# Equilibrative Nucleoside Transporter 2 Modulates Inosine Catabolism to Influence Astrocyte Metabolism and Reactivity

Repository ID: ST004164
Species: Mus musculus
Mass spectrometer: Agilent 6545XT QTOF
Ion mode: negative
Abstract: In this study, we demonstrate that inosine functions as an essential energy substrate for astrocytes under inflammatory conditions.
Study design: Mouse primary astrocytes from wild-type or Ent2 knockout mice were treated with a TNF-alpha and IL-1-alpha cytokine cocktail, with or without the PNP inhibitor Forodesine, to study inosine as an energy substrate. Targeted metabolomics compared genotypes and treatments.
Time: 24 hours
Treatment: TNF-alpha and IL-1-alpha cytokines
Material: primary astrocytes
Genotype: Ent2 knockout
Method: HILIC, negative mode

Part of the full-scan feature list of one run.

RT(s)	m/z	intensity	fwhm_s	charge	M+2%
464	234.0	4.3e2	9	-	-
464	116.9	4.0e2	9	-	-
469	111.0	7.6e2	68	-	-
471	79.0	1.6e3	8	-	-
475	156.9	6.6e2	187	-	-
480	116.9	4.2e2	16	-	-
484	167.0	3.9e2	12	-	-
487	79.0	1.4e3	7	-	-
495	194.9	7.7e2	230	-	-
509	191.0	1.0e3	151	-	-
509	165.0	7.9e2	168	-	-
510	259.6	7.2e2	30	-	-
510	234.0	5.8e2	70	-	-
511	79.0	1.4e3	24	-	-
517	176.9	5.2e2	229	-	-
518	85.0	5.8e2	83	-	-
519	79.0	1.1e3	7	-	-
521	435.1	1.1e3	41	-	-
525	95.0	2.1e3	353	-	-
526	79.0	1.1e3	5	-	-
527	234.9	4.0e2	12	-	-
530	175.0	7.3e2	235	-	-
531	79.0	1.1e3	3	-	-
533	197.0	2.1e3	98	-	-
533	683.3	1.4e3	15	1	-
533	77.0	1.1e4	325	-	-
534	79.0	1.0e3	3	-	-
534	174.0	9.2e2	232	-	-
534	119.0	2.9e3	362	-	-
535	136.9	2.2e3	238	-	-
537	154.9	8.3e3	237	-	-
537	79.0	9.5e2	4	-	-
539	62.0	5.3e2	109	-	-
540	173.0	9.8e3	242	-	-
544	179.0	5.7e2	301	-	-
545	79.0	9.1e2	4	-	-
547	155.9	8.1e2	208	-	-
554	79.0	1.1e3	8	-	-
554	97.0	4.3e2	8	-	-
557	79.0	8.9e2	2	-	-
558	232.9	2.4e3	236	-	-
559	167.0	4.9e2	176	-	-
560	197.0	1.9e3	38	-	-
564	79.0	1.2e3	7	-	-
567	79.0	9.5e2	6	-	-
568	426.1	4.2e2	12	-	-
573	62.0	3.9e2	9	-	-
574	97.0	4.1e2	31	-	-
575	79.0	1.2e3	5	-	-
579	79.0	1.1e3	5	-	-
582	301.0	4.0e2	4	-	-
583	62.0	4.5e2	10	-	-
584	260.1	4.4e2	16	-	-
588	79.0	9.1e2	11	-	-
593	120.0	4.4e2	7	-	-
595	120.0	4.2e2	4	-	-
596	79.0	1.0e3	2	-	-
596	66.0	4.1e2	11	-	-
600	79.0	9.3e2	6	-	-
603	79.0	8.7e2	4	-	-
605	463.1	4.4e2	14	-	-
605	260.1	4.1e2	16	-	-
606	79.0	8.5e2	8	-	-
610	120.0	4.5e2	2	-	-
611	489.4	4.3e2	4	-	-
612	97.0	3.9e2	8	-	-
614	120.0	4.2e2	8	-	-
615	197.0	1.7e3	75	-	-
616	79.0	9.6e2	9	-	-
618	79.0	9.1e2	4	-	-
618	62.0	4.7e2	12	-	-
623	79.0	7.9e2	3	-	-
626	79.0	7.9e2	3	-	-
627	120.0	4.7e2	7	-	-
630	79.0	9.6e2	2	-	-
630	463.1	4.4e2	24	-	-
632	79.0	8.1e2	4	-	-
637	79.0	8.8e2	5	-	-
639	79.0	9.0e2	3	-	-
640	463.0	5.2e2	7	-	-
646	463.0	4.6e2	3	-	-
646	120.0	4.0e2	5	-	-
646	79.0	9.3e2	8	-	-
647	544.4	4.2e2	21	-	-
647	78.0	6.9e2	246	-	-
651	120.0	4.0e2	5	-	-
651	79.0	7.6e2	6	-	-
652	301.0	3.8e2	24	-	-
653	467.0	4.3e2	19	-	-
654	265.1	9.9e2	173	-	-
655	79.0	9.6e2	6	-	-
655	396.9	4.1e2	88	-	-
659	462.9	5.3e2	10	-	-
660	79.0	7.8e2	5	-	-
665	120.0	4.5e2	7	-	-
666	234.9	4.0e2	28	-	-
667	197.0	1.8e3	6	-	-
667	456.1	4.2e2	7	-	-
667	468.7	3.9e2	5	-	-
667	120.0	3.9e2	6	-	-
